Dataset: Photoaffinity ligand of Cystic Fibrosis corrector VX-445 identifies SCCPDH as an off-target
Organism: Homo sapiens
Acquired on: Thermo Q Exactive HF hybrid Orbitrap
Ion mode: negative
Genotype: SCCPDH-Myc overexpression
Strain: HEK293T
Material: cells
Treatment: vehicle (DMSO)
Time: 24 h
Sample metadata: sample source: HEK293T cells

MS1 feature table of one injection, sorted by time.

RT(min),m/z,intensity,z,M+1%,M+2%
6.97,523.271,3.8e4,1,17,-
6.97,131.058,3.2e4,-,-,-
6.97,339.008,2.6e4,-,-,-
6.97,223.000,2.2e4,-,-,-
6.98,107.024,6.0e4,-,-,-
6.98,84.009,2.9e4,-,-,-
6.98,405.016,2.5e4,-,-,-
6.98,700.347,2.2e4,-,-,-
6.98,916.481,2.1e4,1,32,-
6.98,261.131,1.7e5,-,-,-
6.98,261.064,3.1e4,-,-,-
6.99,226.083,7.3e4,1,12,-
6.99,105.019,5.4e4,-,-,-
7.00,274.974,3.0e4,-,-,-
7.01,112.051,1.6e5,-,-,-
7.01,319.002,2.8e4,-,-,-
7.01,124.006,4.0e4,-,-,-
7.02,635.264,4.3e4,-,-,-
7.02,132.867,1.8e5,-,-,-
7.02,242.054,5.2e4,-,-,-
7.02,526.175,3.1e4,-,-,-
7.03,337.044,2.7e4,-,-,-
7.03,368.161,2.6e4,-,-,-
7.03,185.006,4.8e4,-,-,-
7.03,390.870,2.7e4,-,-,-
7.03,437.023,2.5e4,-,-,-
7.03,138.970,2.1e4,-,-,-
7.04,134.864,1.1e5,-,-,-
7.04,115.003,6.6e4,-,-,-
7.04,267.010,4.4e4,-,-,-
7.04,373.124,4.2e4,-,-,-
7.04,170.987,4.0e4,-,-,-
7.04,220.987,3.9e4,-,-,-
7.04,229.937,3.0e4,-,-,-
7.04,367.003,2.8e4,-,-,-
7.04,147.029,2.1e4,-,-,-
7.04,187.941,1.4e5,-,-,-
7.04,191.019,7.9e4,-,-,-
7.04,134.865,6.9e4,-,-,-
7.04,232.931,6.1e4,-,-,-
7.04,136.862,5.4e4,-,-,-
7.04,235.003,5.3e4,-,-,-
7.04,349.013,2.8e4,-,-,-
7.04,431.016,2.3e4,-,-,-
7.04,128.034,2.2e4,-,-,-
7.05,176.997,3.2e4,-,-,-
7.05,390.143,3.1e4,-,-,-
7.05,287.052,1.3e5,-,-,-
7.05,485.117,4.1e4,-,-,-
7.05,217.012,2.8e4,-,-,-
7.05,334.997,2.4e4,-,-,-
7.05,611.224,2.2e4,-,-,-
7.05,264.037,8.4e4,-,-,-
7.05,360.071,6.7e4,-,-,-
7.05,597.110,2.8e4,-,-,-
7.06,132.867,1.8e5,-,-,-
7.06,138.984,5.6e4,-,-,-
7.06,299.016,3.0e4,-,-,-
7.06,249.019,2.1e4,-,-,-
7.06,202.997,8.2e4,-,-,-
7.06,285.000,4.8e4,-,-,-
7.06,188.981,4.5e4,-,-,-
7.06,252.994,4.2e4,-,-,-
7.06,376.029,2.4e4,-,-,-
7.07,349.084,2.1e5,1,10,4
7.07,378.019,2.2e4,-,-,-
7.07,381.019,2.2e4,-,-,-
7.07,302.052,5.4e4,-,-,-
7.07,497.172,3.5e4,-,-,-
7.07,481.013,2.2e4,-,-,-
7.08,320.062,2.2e5,1,12,6
7.08,371.066,8.0e4,-,-,-
7.08,334.970,4.1e4,-,-,-
7.08,317.007,3.5e4,-,-,-
7.08,472.064,2.9e4,-,-,-
7.08,251.913,4.9e4,-,-,-
7.08,210.910,3.6e4,-,-,-
7.08,305.079,2.9e4,-,-,-
7.08,483.058,2.4e4,-,-,-
7.08,399.010,2.2e4,-,-,-
7.09,190.951,4.0e4,-,-,-
7.09,244.959,1.6e5,-,-,-
7.09,356.952,6.0e4,-,-,-
7.09,468.945,3.0e4,-,-,-
7.11,490.927,2.4e4,-,-,-
7.11,378.934,4.8e4,-,-,-
7.11,208.962,2.8e4,-,-,-
7.11,342.936,2.4e4,-,-,-
7.12,178.972,8.5e4,-,-,-
7.12,312.947,3.2e4,-,-,-
7.13,217.119,2.6e4,-,-,-
7.13,230.944,2.8e4,-,-,-
7.16,268.942,2.4e4,-,-,-
7.18,434.214,2.7e4,1,18,-
7.22,127.050,5.9e4,-,-,-
7.27,192.033,4.0e4,-,-,-
7.27,186.038,1.4e5,-,-,-
7.27,374.094,4.5e4,-,-,-
7.27,347.075,3.2e4,-,-,-
7.28,430.156,7.7e4,-,-,-
7.28,252.025,5.7e4,-,-,-
7.28,146.965,7.7e4,-,-,-
7.29,116.928,1.1e5,-,-,-
7.29,215.103,4.0e4,-,-,-
7.30,231.098,9.9e4,1,12,-
7.30,468.119,3.3e4,-,-,-
7.30,243.923,2.3e4,-,-,-
7.30,203.028,2.3e5,1,5,-
7.30,116.928,1.4e5,-,-,-
7.30,159.077,3.9e4,-,-,-
7.30,192.989,2.1e4,-,-,-
7.31,186.038,1.4e5,1,6,-
7.31,290.021,8.3e4,-,-,-
7.31,245.095,4.3e4,-,-,-
7.31,291.007,4.1e4,-,-,-
7.31,327.005,3.8e4,-,-,-
7.31,188.998,2.5e4,-,-,-
7.31,286.026,2.4e4,-,-,-
7.31,178.006,2.4e4,-,-,-
7.31,180.989,2.4e4,-,-,-
7.31,391.001,2.2e4,-,-,-
7.31,423.007,2.2e4,-,-,-
7.31,162.998,2.1e4,-,-,-
7.31,378.037,9.7e4,1,16,-
7.31,327.079,9.3e4,-,-,-
7.31,237.109,6.5e4,-,-,-
7.31,144.991,4.6e4,-,-,-
7.31,185.006,4.2e4,-,-,-
7.31,216.027,3.6e4,-,-,-
7.31,241.010,3.6e4,-,-,-
7.31,226.994,3.0e4,-,-,-
7.31,308.998,2.9e4,-,-,-
7.31,230.043,2.7e4,-,-,-
7.31,207.946,2.5e4,-,-,-
7.31,379.050,2.2e4,-,-,-
7.31,147.029,2.1e4,-,-,-
7.32,96.969,1.4e5,-,-,-
7.32,92.996,8.9e4,-,-,-
7.32,400.131,6.2e4,-,-,-
7.32,410.087,4.5e4,-,-,-
7.32,323.013,3.9e4,-,-,-
7.32,273.017,3.1e4,-,-,-
7.32,105.019,2.9e4,-,-,-
7.32,299.016,2.5e4,-,-,-
7.32,176.009,7.0e4,-,-,-
7.32,72.009,5.3e4,-,-,-
7.32,259.979,4.7e4,-,-,-
7.32,332.032,4.2e4,-,-,-
7.32,130.992,3.9e4,-,-,-
7.32,256.985,3.8e4,-,-,-
7.32,209.004,3.5e4,-,-,-
7.32,355.020,3.1e4,-,-,-
7.32,304.984,2.8e4,-,-,-
7.32,478.074,2.5e4,-,-,-
7.32,468.199,2.4e4,-,-,-
7.32,381.019,2.3e4,-,-,-
7.32,159.007,2.3e4,-,-,-
7.32,412.087,2.3e4,-,-,-
7.32,194.988,2.3e4,-,-,-
7.33,305.023,2.5e4,-,-,-
7.33,383.015,2.5e4,-,-,-
7.33,409.079,2.3e4,-,-,-
7.33,116.928,1.4e5,-,-,-
7.33,238.010,7.0e4,-,-,-
7.33,259.982,3.1e4,-,-,-
7.33,275.065,2.8e4,-,-,-
7.33,291.029,2.6e4,-,-,-
7.33,72.993,2.3e4,-,-,-
7.33,233.004,2.2e4,-,-,-
7.34,119.047,3.6e4,-,-,-
7.34,337.034,3.4e4,-,-,-
7.34,127.000,2.8e4,-,-,-
7.34,349.013,2.8e4,-,-,-
7.34,132.867,1.4e5,-,-,-
7.34,304.079,7.5e4,-,-,-
7.34,152.996,3.3e4,-,-,-
7.34,333.018,2.4e4,-,-,-
7.34,465.018,2.3e4,-,-,-
7.34,173.092,1.4e5,1,8,-
7.34,177.033,3.8e4,-,-,-
7.34,373.010,3.4e4,-,-,-
7.34,351.008,2.5e4,-,-,-
7.35,146.987,3.2e4,-,-,-
7.36,128.996,2.6e4,-,-,-
7.36,116.071,2.4e4,-,-,-
7.36,116.928,1.3e5,-,-,-
7.36,358.136,1.3e5,1,13,-
7.36,390.870,3.0e4,-,-,-
7.36,301.102,2.5e4,-,-,-
7.36,387.026,2.2e4,-,-,-
7.37,142.050,3.1e4,-,-,-
7.37,136.964,2.3e4,-,-,-
7.37,903.465,5.1e4,2,99,-
7.37,106.041,4.8e4,-,-,-
7.37,239.077,3.9e4,-,-,-
7.38,203.028,1.2e5,-,-,-
7.38,203.103,2.8e4,-,-,-
7.38,389.005,2.1e4,-,-,-
7.39,275.054,1.6e5,1,11,33
7.39,302.073,7.8e4,-,-,-
